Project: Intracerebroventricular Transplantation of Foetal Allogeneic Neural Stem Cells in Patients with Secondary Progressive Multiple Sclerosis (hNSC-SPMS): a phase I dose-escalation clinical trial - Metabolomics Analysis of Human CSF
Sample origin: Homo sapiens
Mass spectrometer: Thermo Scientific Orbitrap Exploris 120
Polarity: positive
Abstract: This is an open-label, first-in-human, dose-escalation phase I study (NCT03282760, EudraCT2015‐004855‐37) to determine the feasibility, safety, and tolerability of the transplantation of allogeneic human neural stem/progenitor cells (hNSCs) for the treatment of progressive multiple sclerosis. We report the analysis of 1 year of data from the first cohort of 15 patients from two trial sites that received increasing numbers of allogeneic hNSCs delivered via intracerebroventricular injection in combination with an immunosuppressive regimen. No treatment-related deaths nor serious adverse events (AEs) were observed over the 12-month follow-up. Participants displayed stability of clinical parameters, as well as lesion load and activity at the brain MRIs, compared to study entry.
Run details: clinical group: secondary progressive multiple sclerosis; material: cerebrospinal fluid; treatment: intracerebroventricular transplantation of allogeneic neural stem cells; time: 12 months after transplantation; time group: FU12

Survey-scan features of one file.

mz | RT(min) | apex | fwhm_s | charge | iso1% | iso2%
829.0628 | 2.67 | 6.3e4 | 3 | - | - | -
545.0797 | 2.68 | 3.1e5 | 1 | 1 | 45 | 29
427.3031 | 2.68 | 2.7e5 | 1 | 1 | 20 | -
793.5594 | 2.68 | 1.9e5 | 4 | - | - | -
655.1042 | 2.68 | 1.4e5 | 1 | 1 | 49 | -
690.1413 | 2.68 | 1.3e5 | 1 | 1 | 51 | -
540.1243 | 2.68 | 1.1e5 | 2 | 1 | 53 | -
821.5890 | 2.68 | 7.6e4 | 5 | - | - | -
820.0772 | 2.68 | 7.2e4 | 8 | - | - | -
763.0840 | 2.68 | 2.5e5 | 1 | - | - | -
561.3976 | 2.68 | 2.0e5 | 1 | - | - | -
769.5604 | 2.68 | 1.1e5 | 5 | - | - | -
228.1958 | 2.68 | 9.4e4 | 2 | - | - | -
100.0759 | 2.68 | 7.4e4 | 12 | - | - | -
744.5912 | 2.68 | 6.1e4 | 5 | - | - | -
734.5702 | 2.68 | 5.7e4 | 12 | - | - | -
556.1555 | 2.68 | 5.5e4 | 1 | - | - | -
341.2663 | 2.69 | 5.0e5 | 2 | - | - | -
135.0030 | 2.69 | 4.6e5 | 1 | - | - | -
171.9430 | 2.69 | 4.4e5 | 1 | - | - | -
427.2456 | 2.69 | 2.4e5 | 1 | - | - | -
762.5924 | 2.69 | 2.4e5 | 13 | - | - | -
392.3136 | 2.69 | 1.9e5 | 2 | - | - | -
173.9412 | 2.69 | 1.8e5 | 1 | - | - | -
561.1118 | 2.69 | 1.2e5 | 1 | - | - | -
773.0743 | 2.69 | 1.1e5 | 1 | - | - | -
795.6094 | 2.69 | 1.1e5 | 10 | 1 | 64 | -
772.5857 | 2.69 | 1.1e5 | 15 | 1 | 57 | -
813.6205 | 2.69 | 8.8e4 | 3 | 1 | 30 | -
746.5700 | 2.69 | 8.2e4 | 7 | - | - | -
836.6155 | 2.69 | 7.7e4 | 6 | 1 | 70 | -
228.2322 | 2.69 | 7.4e4 | 1 | - | - | -
746.6063 | 2.69 | 6.2e4 | 3 | - | - | -
770.6064 | 2.69 | 5.9e4 | 2 | - | - | -
141.9587 | 2.69 | 5.0e4 | 5 | - | - | -
336.1298 | 2.69 | 8.9e5 | 2 | - | - | -
313.1138 | 2.69 | 7.9e5 | 2 | - | - | -
124.0871 | 2.69 | 4.0e5 | 2 | - | - | -
281.0511 | 2.69 | 3.7e5 | 2 | - | - | -
322.0778 | 2.69 | 3.5e5 | 2 | - | - | -
316.0921 | 2.69 | 2.6e5 | 2 | - | - | -
300.0609 | 2.69 | 2.3e5 | 2 | - | - | -
317.0900 | 2.69 | 2.0e5 | 2 | - | - | -
301.0586 | 2.69 | 1.5e5 | 2 | - | - | -
338.1267 | 2.69 | 1.3e5 | 1 | - | - | -
314.1129 | 2.69 | 1.3e5 | 2 | - | - | -
337.1290 | 2.69 | 1.3e5 | 2 | - | - | -
815.5526 | 2.69 | 9.3e4 | 4 | - | - | -
264.0902 | 2.69 | 8.5e4 | 2 | - | - | -
338.1091 | 2.69 | 8.3e4 | 1 | - | - | -
323.0769 | 2.69 | 7.6e4 | 1 | - | - | -
397.2927 | 2.69 | 7.5e4 | 1 | - | - | -
115.0731 | 2.69 | 7.4e4 | 2 | - | - | -
335.0958 | 2.69 | 6.8e4 | 1 | - | - | -
819.5746 | 2.69 | 6.4e4 | 6 | - | - | -
775.0725 | 2.69 | 6.2e4 | 1 | - | - | -
862.5542 | 2.69 | 6.0e4 | 3 | 1 | 71 | -
324.0747 | 2.69 | 5.1e4 | 2 | - | - | -
782.0612 | 2.70 | 2.7e5 | 4 | 1 | 68 | -
796.0769 | 2.70 | 2.1e5 | 5 | 2 | 87 | -
794.0614 | 2.70 | 1.8e5 | 4 | - | - | -
808.0769 | 2.70 | 1.8e5 | 4 | - | - | -
807.0692 | 2.70 | 1.3e5 | 3 | - | - | -
770.0625 | 2.70 | 1.1e5 | 4 | 2 | 133 | -
499.1286 | 2.70 | 8.9e4 | 1 | - | - | -
821.0846 | 2.70 | 8.8e4 | 4 | 1 | 61 | -
785.0853 | 2.70 | 6.8e4 | 5 | - | - | -
810.0921 | 2.70 | 5.6e4 | 7 | - | - | -
799.5761 | 2.70 | 5.2e4 | 2 | - | - | -
113.0711 | 2.70 | 6.0e5 | 2 | - | - | -
83.0605 | 2.70 | 3.7e5 | 1 | - | - | -
781.0535 | 2.70 | 2.6e5 | 4 | - | - | -
521.1185 | 2.70 | 1.8e5 | 1 | - | - | -
829.5664 | 2.70 | 6.4e4 | 1 | - | - | -
165.1135 | 2.70 | 5.9e4 | 2 | - | - | -
896.5478 | 2.70 | 5.2e4 | 3 | - | - | -
570.1712 | 2.70 | 6.1e5 | 1 | 1 | 40 | 26
468.3897 | 2.70 | 3.1e5 | 1 | - | - | -
505.0872 | 2.70 | 2.7e5 | 1 | - | - | -
523.0976 | 2.70 | 7.6e4 | 1 | - | - | -
507.0841 | 2.70 | 6.1e4 | 2 | - | - | -
376.3187 | 2.71 | 4.6e5 | 2 | 1 | 27 | -
336.3263 | 2.71 | 4.4e5 | 1 | 1 | 27 | -
817.1933 | 2.71 | 2.2e5 | 4 | 1 | 72 | 60
425.1096 | 2.71 | 7.9e5 | 1 | 1 | 19 | 16
763.0841 | 2.71 | 2.9e5 | 1 | 1 | 60 | 42
403.1276 | 2.71 | 2.8e5 | 1 | - | - | -
424.3635 | 2.71 | 2.7e5 | 1 | - | - | -
372.1003 | 2.71 | 2.6e5 | 2 | - | - | -
373.0981 | 2.71 | 2.0e5 | 2 | - | - | -
420.1543 | 2.71 | 1.2e5 | 1 | - | - | -
657.1016 | 2.71 | 6.3e4 | 1 | - | - | -
350.3265 | 2.71 | 5.3e4 | 4 | - | - | -
655.1043 | 2.72 | 2.0e5 | 1 | - | - | -
690.1412 | 2.72 | 1.5e5 | 1 | - | - | -
695.0968 | 2.72 | 6.2e4 | 4 | - | - | -
263.2370 | 2.72 | 3.5e5 | 1 | - | - | -
380.3371 | 2.72 | 3.3e5 | 1 | - | - | -
842.1566 | 2.72 | 1.2e5 | 3 | 1 | 59 | -
841.1578 | 2.73 | 1.4e5 | 4 | - | - | -
397.2925 | 2.73 | 5.9e4 | 1 | - | - | -
357.3009 | 2.73 | 5.0e4 | 4 | - | - | -
845.1138 | 2.74 | 3.8e5 | 3 | 1 | 53 | 53
336.3110 | 2.74 | 2.1e5 | 1 | - | - | -
319.2844 | 2.74 | 1.5e5 | 1 | - | - | -
170.0964 | 2.74 | 1.2e5 | 12 | - | - | -
616.1223 | 2.74 | 9.6e4 | 4 | 1 | 38 | -
387.3106 | 2.74 | 8.6e4 | 1 | - | - | -
622.0782 | 2.74 | 8.4e4 | 3 | - | - | -
623.0758 | 2.74 | 6.0e4 | 5 | - | - | -
849.1108 | 2.74 | 5.2e4 | 3 | - | - | -
840.1579 | 2.74 | 1.6e5 | 3 | - | - | -
621.0779 | 2.74 | 1.1e5 | 4 | - | - | -
348.2874 | 2.75 | 1.4e5 | 2 | - | - | -
848.1115 | 2.75 | 9.6e4 | 3 | - | - | -
326.3055 | 2.75 | 6.4e4 | 2 | - | - | -
876.2674 | 2.75 | 2.6e5 | 2 | - | - | -
785.1468 | 2.75 | 2.4e5 | 2 | 1 | 74 | 58
877.2676 | 2.75 | 2.3e5 | 2 | - | - | -
780.1910 | 2.75 | 1.3e5 | 1 | - | - | -
658.5107 | 2.75 | 1.2e5 | 2 | - | - | -
781.1904 | 2.75 | 1.1e5 | 2 | - | - | -
635.1483 | 2.75 | 9.1e4 | 11 | - | - | -
100.1123 | 2.75 | 8.4e4 | 13 | - | - | -
874.1801 | 2.75 | 8.1e4 | 3 | 1 | 71 | -
783.1885 | 2.75 | 5.3e4 | 3 | - | - | -
727.1428 | 2.75 | 5.3e4 | 3 | - | - | -
297.2399 | 2.76 | 3.4e5 | 2 | 1 | 21 | -
871.1810 | 2.76 | 2.2e5 | 4 | 1 | 86 | 63
663.4660 | 2.76 | 1.2e5 | 3 | - | - | -
116.1435 | 2.76 | 5.2e4 | 3 | - | - | -
515.3559 | 2.76 | 6.8e4 | 1 | - | - | -
702.2140 | 2.77 | 5.2e5 | 5 | 1 | 67 | -
878.2854 | 2.77 | 2.5e5 | 4 | 1 | 85 | 74
614.4842 | 2.77 | 2.0e5 | 2 | 1 | 49 | -
427.2454 | 2.77 | 1.2e5 | 2 | - | - | -
705.2120 | 2.77 | 1.1e5 | 3 | - | - | -
308.0257 | 2.77 | 9.6e4 | 4 | - | - | -
924.1952 | 2.77 | 8.0e4 | 3 | 1 | 69 | -
304.2999 | 2.77 | 7.9e4 | 11 | - | - | -
944.5568 | 2.77 | 5.1e4 | 6 | - | - | -
716.2297 | 2.77 | 3.0e5 | 2 | 1 | 52 | 44
174.1277 | 2.77 | 1.6e5 | 11 | - | - | -
702.8639 | 2.77 | 8.3e4 | 5 | - | - | -
88.0758 | 2.77 | 6.8e4 | 12 | - | - | -
668.1776 | 2.77 | 6.6e4 | 3 | - | - | -
390.1116 | 2.77 | 5.0e4 | 4 | - | - | -
312.3261 | 2.78 | 1.2e5 | 2 | - | - | -
594.1585 | 2.78 | 1.0e5 | 3 | 1 | 61 | -
471.3295 | 2.78 | 1.0e5 | 1 | - | - | -
75.0998 | 2.78 | 7.6e4 | 11 | - | - | -
630.1925 | 2.78 | 5.7e4 | 4 | - | - | -
816.2152 | 2.78 | 9.1e5 | 5 | 1 | 65 | 36
540.1242 | 2.78 | 5.4e5 | 1 | 1 | 36 | 25
877.1889 | 2.78 | 4.8e5 | 4 | 1 | 66 | 66
861.2040 | 2.78 | 4.0e5 | 6 | 1 | 35 | -
570.4579 | 2.78 | 3.3e5 | 1 | 1 | 27 | -
523.0976 | 2.78 | 3.1e5 | 2 | 1 | 45 | -
427.3031 | 2.78 | 1.5e5 | 1 | - | - | -
629.0986 | 2.78 | 1.3e5 | 1 | - | - | -
923.1945 | 2.78 | 9.4e4 | 4 | - | - | -
613.0669 | 2.78 | 7.8e4 | 2 | - | - | -
799.1830 | 2.78 | 5.7e4 | 4 | - | - | -
829.5664 | 2.78 | 5.1e4 | 2 | - | - | -
469.3137 | 2.79 | 3.2e5 | 1 | - | - | -
619.4397 | 2.79 | 3.8e5 | 3 | 1 | 30 | -
874.5551 | 2.79 | 1.8e5 | 2 | 1 | 65 | -
383.2768 | 2.79 | 1.1e5 | 2 | - | - | -
753.5888 | 2.79 | 7.0e4 | 3 | - | - | -
836.6699 | 2.79 | 6.0e4 | 1 | - | - | -
833.6514 | 2.79 | 5.7e4 | 11 | - | - | -
486.1468 | 2.79 | 8.1e5 | 1 | 1 | 30 | 18
848.5393 | 2.79 | 7.7e5 | 2 | 1 | 56 | -
362.9265 | 2.79 | 7.5e5 | 9 | - | - | -
114.0735 | 2.79 | 6.3e5 | 2 | - | - | -
135.0030 | 2.79 | 6.1e5 | 2 | - | - | -
575.4133 | 2.79 | 6.1e5 | 2 | 1 | 38 | 8
294.9390 | 2.79 | 5.6e5 | 2 | - | - | -
401.0755 | 2.79 | 5.5e5 | 1 | 1 | 22 | 17
429.0888 | 2.79 | 5.2e5 | 2 | 1 | 26 | 16
850.5551 | 2.79 | 4.4e5 | 2 | 1 | 42 | -
391.0912 | 2.79 | 4.4e5 | 1 | 1 | 24 | -
171.9430 | 2.79 | 4.1e5 | 1 | - | - | -
415.0369 | 2.79 | 4.1e5 | 1 | 1 | 25 | 21
473.1152 | 2.79 | 3.9e5 | 1 | 1 | 26 | -
140.0682 | 2.79 | 3.4e5 | 2 | - | - | -
816.5884 | 2.79 | 3.0e5 | 2 | 1 | 40 | -
876.5706 | 2.79 | 2.9e5 | 2 | - | - | -
467.1239 | 2.79 | 2.9e5 | 1 | 1 | 22 | -
790.5730 | 2.79 | 2.4e5 | 2 | 1 | 50 | -
447.0999 | 2.79 | 2.4e5 | 2 | 1 | 29 | 16
270.9778 | 2.79 | 2.2e5 | 1 | - | - | -
173.9412 | 2.79 | 2.1e5 | 1 | - | - | -
216.9227 | 2.79 | 2.0e5 | 3 | - | - | -
766.5737 | 2.79 | 1.7e5 | 2 | 1 | 38 | -
835.6039 | 2.79 | 1.7e5 | 4 | - | - | -
73.0465 | 2.79 | 1.6e5 | 2 | - | - | -
818.6044 | 2.79 | 1.4e5 | 2 | 1 | 40 | -
768.5524 | 2.79 | 1.4e5 | 2 | - | - | -
916.5269 | 2.79 | 1.2e5 | 4 | - | - | -
900.5707 | 2.79 | 1.2e5 | 3 | 1 | 50 | -
359.0284 | 2.79 | 1.2e5 | 2 | - | - | -
431.0681 | 2.79 | 1.0e5 | 2 | - | - | -
788.5573 | 2.79 | 9.8e4 | 2 | 1 | 48 | -
756.5517 | 2.79 | 9.7e4 | 2 | - | - | -
857.5863 | 2.79 | 9.4e4 | 2 | 1 | 83 | -
383.2042 | 2.79 | 8.9e4 | 4 | - | - | -
792.5899 | 2.79 | 8.4e4 | 2 | - | - | -
136.0482 | 2.79 | 8.3e4 | 1 | - | - | -
382.0446 | 2.79 | 8.1e4 | 2 | - | - | -
814.5727 | 2.79 | 7.3e4 | 2 | - | - | -
764.5571 | 2.79 | 7.1e4 | 2 | - | - | -
835.6674 | 2.79 | 6.8e4 | 5 | - | - | -
818.5679 | 2.79 | 5.5e4 | 4 | - | - | -
80.9479 | 2.79 | 5.5e4 | 4 | - | - | -
431.9174 | 2.79 | 5.5e4 | 11 | - | - | -
326.9668 | 2.79 | 5.4e4 | 2 | - | - | -
147.0643 | 2.79 | 5.3e4 | 1 | - | - | -
414.1072 | 2.79 | 5.2e4 | 1 | - | - | -
553.1003 | 2.80 | 1.7e5 | 2 | - | - | -
675.6765 | 2.80 | 1.7e5 | 2 | 1 | 50 | -
813.6847 | 2.80 | 8.0e4 | 5 | - | - | -
725.1434 | 2.80 | 6.7e4 | 2 | - | - | -
918.5410 | 2.80 | 6.5e4 | 11 | - | - | -
881.1871 | 2.80 | 6.3e4 | 4 | - | - | -
482.4054 | 2.81 | 5.1e5 | 3 | 1 | 24 | -
321.3152 | 2.81 | 2.2e5 | 3 | 1 | 21 | -
711.1282 | 2.81 | 1.1e5 | 2 | 1 | 54 | 36
213.1417 | 2.81 | 7.1e4 | 2 | - | - | -
123.9645 | 2.81 | 6.8e5 | 2 | - | - | -
526.4316 | 2.81 | 3.5e5 | 2 | 1 | 28 | -
540.1243 | 2.81 | 2.0e5 | 1 | 1 | 50 | -
505.0872 | 2.81 | 2.0e5 | 1 | 1 | 35 | 21
722.1858 | 2.81 | 1.9e5 | 3 | - | - | -
723.1831 | 2.81 | 1.5e5 | 3 | - | - | -
794.0611 | 2.81 | 1.3e5 | 3 | - | - | -
634.8764 | 2.81 | 7.9e4 | 5 | - | - | -
218.9197 | 2.81 | 6.4e4 | 5 | - | - | -
174.0292 | 2.81 | 6.3e4 | 2 | - | - | -
637.1277 | 2.81 | 5.8e4 | 3 | - | - | -
781.0535 | 2.82 | 1.9e5 | 4 | - | - | -
445.3407 | 2.82 | 7.8e4 | 3 | - | - | -
713.1078 | 2.82 | 6.1e4 | 1 | - | - | -
807.0694 | 2.82 | 1.2e5 | 2 | - | - | -
451.3396 | 2.82 | 7.9e4 | 1 | - | - | -
896.5478 | 2.82 | 6.0e4 | 3 | - | - | -
360.3240 | 2.82 | 5.7e4 | 1 | - | - | -
716.2297 | 2.83 | 3.5e5 | 3 | 1 | 60 | 46
795.0687 | 2.83 | 2.6e5 | 7 | 1 | 78 | 23
793.5593 | 2.83 | 1.5e5 | 2 | - | - | -
353.2662 | 2.83 | 1.5e5 | 1 | - | - | -
239.2370 | 2.83 | 1.3e5 | 2 | - | - | -
821.0848 | 2.83 | 8.9e4 | 2 | 2 | 94 | -
771.5743 | 2.83 | 6.5e4 | 1 | - | - | -
437.1935 | 2.83 | 6.4e4 | 3 | - | - | -
917.1535 | 2.83 | 5.8e4 | 2 | - | - | -
773.0740 | 2.83 | 8.8e5 | 1 | 1 | 68 | 58
425.2874 | 2.83 | 4.5e5 | 2 | 1 | 21 | -
785.1466 | 2.83 | 3.0e5 | 2 | 1 | 80 | 49
905.0799 | 2.83 | 1.4e5 | 2 | 1 | 74 | 71
781.1893 | 2.83 | 1.1e5 | 2 | 1 | 77 | -
420.3320 | 2.83 | 6.1e4 | 1 | - | - | -
918.1534 | 2.83 | 5.9e4 | 1 | - | - | -
721.1853 | 2.84 | 3.9e5 | 3 | - | - | -
105.9537 | 2.84 | 3.3e5 | 4 | - | - | -
702.2142 | 2.84 | 2.7e5 | 2 | - | - | -
703.2144 | 2.84 | 2.1e5 | 3 | 1 | 57 | -
635.1300 | 2.84 | 1.7e5 | 3 | 1 | 59 | -
768.1181 | 2.84 | 1.3e5 | 2 | 1 | 64 | 70
727.1233 | 2.84 | 1.2e5 | 2 | 1 | 49 | -
819.5744 | 2.84 | 6.7e4 | 2 | - | - | -
472.9021 | 2.84 | 6.5e4 | 3 | - | - | -
125.0711 | 2.84 | 6.3e4 | 2 | - | - | -
123.9645 | 2.84 | 9.0e5 | 2 | - | - | -
103.9555 | 2.84 | 7.0e5 | 3 | - | - | -
438.3790 | 2.84 | 5.9e5 | 1 | 1 | 23 | -
444.3379 | 2.84 | 5.7e5 | 3 | - | - | -
394.3528 | 2.84 | 4.6e5 | 2 | 1 | 30 | -
350.3265 | 2.84 | 2.4e5 | 1 | - | - | -
566.8890 | 2.84 | 1.3e5 | 12 | - | - | -
188.0243 | 2.84 | 1.3e5 | 1 | - | - | -
598.1483 | 2.84 | 1.1e5 | 1 | - | - | -
651.1250 | 2.84 | 8.5e4 | 1 | - | - | -
377.3261 | 2.84 | 7.9e4 | 2 | - | - | -
724.1839 | 2.84 | 7.4e4 | 5 | - | - | -
608.8773 | 2.84 | 5.6e4 | 2 | - | - | -
147.9774 | 2.84 | 1.9e5 | 2 | - | - | -
111.0204 | 2.84 | 1.7e5 | 1 | - | - | -
98.5122 | 2.84 | 1.3e5 | 2 | - | - | -
140.0819 | 2.85 | 6.1e5 | 1 | - | - | -
128.1183 | 2.85 | 4.1e5 | 1 | - | - | -
122.0714 | 2.85 | 2.2e5 | 1 | - | - | -
101.0711 | 2.85 | 1.4e5 | 1 | - | - | -
429.0887 | 2.86 | 3.8e5 | 3 | - | - | -
191.0709 | 2.86 | 2.5e5 | 1 | - | - | -
282.0514 | 2.86 | 2.1e5 | 2 | - | - | -
322.0778 | 2.86 | 6.4e5 | 2 | - | - | -
73.0465 | 2.86 | 4.8e5 | 2 | - | - | -
816.5879 | 2.86 | 3.6e5 | 2 | - | - | -
300.0612 | 2.86 | 2.8e5 | 2 | - | - | -
389.1121 | 2.86 | 2.5e5 | 2 | - | - | -
281.0464 | 2.86 | 2.4e5 | 1 | - | - | -
283.0485 | 2.86 | 1.7e5 | 2 | - | - | -
182.9852 | 2.86 | 1.7e5 | 3 | - | - | -
139.9078 | 2.86 | 1.7e5 | 1 | - | - | -
308.0255 | 2.87 | 5.6e5 | 2 | - | - | -
543.1013 | 2.87 | 3.6e5 | 2 | - | - | -
147.0662 | 2.87 | 2.8e5 | 2 | - | - | -
249.0584 | 2.87 | 2.4e5 | 2 | - | - | -
264.0902 | 2.87 | 2.1e5 | 2 | - | - | -
768.5904 | 2.87 | 2.0e5 | 4 | - | - | -
466.1282 | 2.87 | 1.9e5 | 3 | - | - | -
241.0742 | 2.87 | 1.6e5 | 2 | - | - | -
266.9997 | 2.87 | 1.5e5 | 2 | - | - | -
315.0929 | 2.87 | 6.3e5 | 2 | - | - | -
430.9139 | 2.87 | 5.4e5 | 26 | - | - | -
487.3603 | 2.87 | 4.7e5 | 1 | - | - | -
782.0614 | 2.87 | 3.7e5 | 3 | - | - | -
150.0444 | 2.87 | 3.2e5 | 1 | - | - | -
568.1915 | 2.87 | 3.2e5 | 2 | - | - | -
169.0522 | 2.87 | 2.9e5 | 1 | - | - | -
168.0549 | 2.87 | 2.8e5 | 2 | - | - | -
147.0643 | 2.87 | 2.7e5 | 2 | - | - | -
250.0556 | 2.87 | 2.6e5 | 3 | - | - | -
207.0300 | 2.87 | 2.4e5 | 1 | - | - | -
298.0820 | 2.88 | 7.0e5 | 2 | - | - | -
794.5669 | 2.88 | 6.1e5 | 2 | 1 | 62 | -
834.5989 | 2.88 | 4.4e5 | 2 | - | - | -
498.9012 | 2.88 | 3.6e5 | 2 | - | - | -
807.0700 | 2.88 | 3.4e5 | 2 | - | - | -
523.0971 | 2.88 | 3.1e5 | 2 | - | - | -
540.1248 | 2.88 | 5.4e5 | 2 | - | - | -
247.1666 | 2.88 | 3.7e5 | 4 | - | - | -
102.1279 | 2.88 | 2.5e5 | 2 | - | - | -
709.1486 | 2.88 | 5.8e5 | 1 | - | - | -
707.1695 | 2.88 | 3.9e5 | 1 | - | - | -
711.1277 | 2.88 | 2.1e5 | 1 | - | - | -
709.1681 | 2.88 | 1.4e5 | 1 | - | - | -
451.3396 | 2.89 | 2.9e5 | 1 | - | - | -
727.1230 | 2.89 | 2.5e5 | 1 | 1 | 53 | -
917.1531 | 2.89 | 2.2e5 | 1 | 1 | 67 | 63
411.0938 | 2.89 | 2.1e5 | 11 | - | - | -
781.0540 | 2.89 | 2.0e5 | 2 | - | - | -
845.1132 | 2.89 | 7.9e5 | 1 | 1 | 60 | 49
113.0711 | 2.89 | 7.4e5 | 1 | - | - | -
140.0683 | 2.89 | 3.0e5 | 5 | - | - | -
635.1301 | 2.89 | 9.1e4 | 1 | - | - | -
82.0482 | 2.89 | 7.7e4 | 2 | - | - | -
437.1934 | 2.89 | 6.4e4 | 2 | - | - | -
883.5389 | 2.90 | 6.3e4 | 2 | - | - | -
234.6335 | 2.90 | 5.2e4 | 2 | - | - | -
683.5437 | 2.90 | 2.5e5 | 1 | 1 | 45 | -
916.5270 | 2.90 | 9.3e4 | 9 | 1 | 82 | -
421.2538 | 2.91 | 2.1e5 | 1 | 1 | 21 | -
239.2369 | 2.91 | 2.0e5 | 2 | 1 | 19 | -
358.2438 | 2.91 | 1.4e5 | 2 | - | - | -
234.1320 | 2.92 | 1.4e5 | 3 | - | - | -
785.1467 | 2.92 | 3.9e5 | 1 | 1 | 61 | 42
727.1228 | 2.92 | 2.6e5 | 1 | 1 | 48 | 32
447.0996 | 2.92 | 1.4e5 | 2 | - | - | -
355.0700 | 2.93 | 4.4e5 | 2 | 1 | 23 | 22
669.1563 | 2.93 | 3.8e5 | 1 | 1 | 49 | 36
635.1299 | 2.93 | 2.2e5 | 2 | 1 | 65 | 33
725.1231 | 2.93 | 8.1e4 | 1 | 1 | 53 | -
857.1853 | 2.93 | 6.7e4 | 2 | - | - | -
322.0777 | 2.93 | 5.6e4 | 2 | - | - | -
788.5576 | 2.93 | 5.4e4 | 8 | - | - | -
897.0505 | 2.93 | 5.2e4 | 2 | 2 | 100 | -
373.0808 | 2.93 | 5.1e4 | 5 | - | - | -
248.0589 | 2.93 | 1.5e5 | 2 | - | - | -
912.1978 | 2.93 | 1.3e5 | 3 | - | - | -
781.1895 | 2.93 | 1.2e5 | 2 | 1 | 66 | 41
732.2248 | 2.93 | 1.0e5 | 1 | - | - | -
731.1312 | 2.93 | 9.3e4 | 1 | 1 | 65 | -
780.1916 | 2.93 | 8.7e4 | 1 | - | - | -
853.2517 | 2.93 | 8.1e4 | 4 | - | - | -
858.1840 | 2.93 | 6.1e4 | 2 | 1 | 64 | -
768.5525 | 2.93 | 5.7e4 | 8 | - | - | -
707.1697 | 2.93 | 4.4e5 | 7 | 1 | 55 | -
105.9537 | 2.93 | 3.9e5 | 1 | - | - | -
355.2820 | 2.93 | 2.2e5 | 2 | 1 | 20 | -
582.2076 | 2.93 | 1.9e5 | 3 | 1 | 57 | 30
488.1092 | 2.93 | 1.1e5 | 10 | - | - | -
481.1569 | 2.93 | 9.6e4 | 12 | - | - | -
914.1968 | 2.93 | 9.1e4 | 2 | 1 | 54 | -
627.1196 | 2.93 | 8.6e4 | 1 | - | - | -
821.0847 | 2.93 | 6.3e4 | 6 | 2 | 94 | -
630.1745 | 2.93 | 6.1e4 | 2 | - | - | -
124.0871 | 2.94 | 7.3e5 | 1 | - | - | -
83.0605 | 2.94 | 6.4e5 | 2 | - | - | -
128.1184 | 2.94 | 2.1e5 | 2 | - | - | -
404.2361 | 2.94 | 1.8e5 | 18 | - | - | -
796.0767 | 2.94 | 1.6e5 | 7 | - | - | -
126.1027 | 2.94 | 1.6e5 | 2 | - | - | -
111.0919 | 2.94 | 1.6e5 | 2 | - | - | -
87.0918 | 2.94 | 1.5e5 | 1 | - | - | -
147.9774 | 2.94 | 1.3e5 | 7 | - | - | -
110.0715 | 2.94 | 1.2e5 | 2 | - | - | -
575.1058 | 2.94 | 1.1e5 | 3 | 1 | 35 | 31
125.0711 | 2.94 | 1.1e5 | 2 | - | - | -
